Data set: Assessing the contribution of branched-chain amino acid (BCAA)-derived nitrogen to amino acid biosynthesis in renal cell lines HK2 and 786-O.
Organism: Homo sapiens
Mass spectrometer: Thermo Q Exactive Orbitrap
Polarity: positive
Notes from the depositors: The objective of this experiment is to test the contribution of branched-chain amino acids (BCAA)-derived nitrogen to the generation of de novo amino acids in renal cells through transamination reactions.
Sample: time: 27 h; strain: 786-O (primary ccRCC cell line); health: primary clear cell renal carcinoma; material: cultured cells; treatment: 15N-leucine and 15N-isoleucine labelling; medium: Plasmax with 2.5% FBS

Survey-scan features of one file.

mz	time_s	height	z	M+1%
157.060	287	1.4e5	-	-
234.014	288	9.8e4	-	-
218.110	288	9.2e4	-	-
119.089	289	9.3e5	-	-
151.032	289	1.5e5	-	-
214.119	289	9.0e4	-	-
432.067	289	8.4e4	-	-
155.053	291	1.9e5	-	-
213.123	292	4.0e5	-	-
202.921	292	8.3e4	-	-
98.984	295	6.1e5	-	-
139.050	295	3.5e5	-	-
89.071	296	1.6e5	-	-
109.101	296	9.4e4	-	-
172.169	296	8.4e4	-	-
138.055	297	3.8e5	-	-
194.048	297	3.6e5	-	-
205.086	297	1.9e5	-	-
129.127	297	1.0e5	-	-
141.091	299	8.3e4	-	-
235.168	299	8.2e4	-	-
348.027	299	8.2e4	-	-
88.075	301	7.1e5	-	-
244.078	301	5.3e5	-	-
204.086	301	2.3e5	-	-
355.024	301	1.8e5	-	-
275.103	301	1.7e5	-	-
188.097	301	1.2e5	-	-
155.117	301	1.1e5	-	-
245.149	301	1.1e5	-	-
205.064	301	1.0e5	-	-
220.117	301	8.9e4	-	-
144.065	301	8.6e4	-	-
212.061	301	8.0e4	-	-
105.074	302	3.0e5	-	-
212.084	302	1.8e5	-	-
205.067	302	1.3e5	-	-
222.096	302	1.0e5	-	-
188.128	302	9.8e4	-	-
188.044	302	9.8e4	-	-
146.060	304	9.5e5	1	9
144.080	304	4.6e5	1	12
170.059	304	2.0e5	-	-
212.105	304	1.7e5	-	-
151.111	304	1.3e5	-	-
277.198	304	1.2e5	-	-
143.072	304	1.1e5	-	-
531.096	304	9.7e4	-	-
189.067	304	8.2e4	-	-
249.060	305	7.5e5	1	14
118.065	305	4.5e5	-	-
416.184	305	3.2e5	1	26
243.052	305	2.5e5	-	-
246.123	305	2.4e5	-	-
475.131	305	1.8e5	-	-
409.186	305	1.6e5	-	-
460.147	305	1.4e5	-	-
145.097	305	1.1e5	-	-
227.078	306	9.7e5	1	12
98.984	306	6.0e5	-	-
132.080	306	4.8e5	-	-
206.094	306	2.4e5	-	-
315.157	306	2.4e5	-	-
146.027	306	1.7e5	-	-
443.227	306	1.2e5	-	-
322.153	306	1.1e5	-	-
439.381	306	1.0e5	-	-
88.075	308	5.9e5	-	-
130.065	308	4.0e5	-	-
205.107	308	3.0e5	-	-
158.083	308	2.6e5	-	-
205.105	308	2.5e5	-	-
175.086	308	2.0e5	-	-
221.091	308	1.6e5	-	-
205.110	308	1.2e5	-	-
160.075	308	1.1e5	-	-
218.092	308	1.0e5	-	-
112.070	308	9.2e4	-	-
191.081	309	9.7e4	-	-
289.053	310	3.0e5	-	-
445.163	310	2.3e5	-	-
236.072	310	2.1e5	-	-
187.999	310	1.2e5	-	-
186.076	310	8.8e4	-	-
430.070	310	8.6e4	-	-
280.164	311	2.3e5	-	-
136.075	313	8.8e5	-	-
206.146	313	9.1e4	-	-
188.091	313	7.9e4	-	-
98.984	314	6.1e5	-	-
139.017	314	5.2e5	-	-
538.161	314	1.3e5	-	-
127.050	314	1.3e5	-	-
146.165	315	8.1e5	-	-
129.077	315	1.1e5	-	-
383.216	315	1.1e5	-	-
156.101	315	9.4e4	-	-
88.075	318	6.3e5	-	-
205.118	318	9.0e4	-	-
142.152	318	8.4e4	-	-
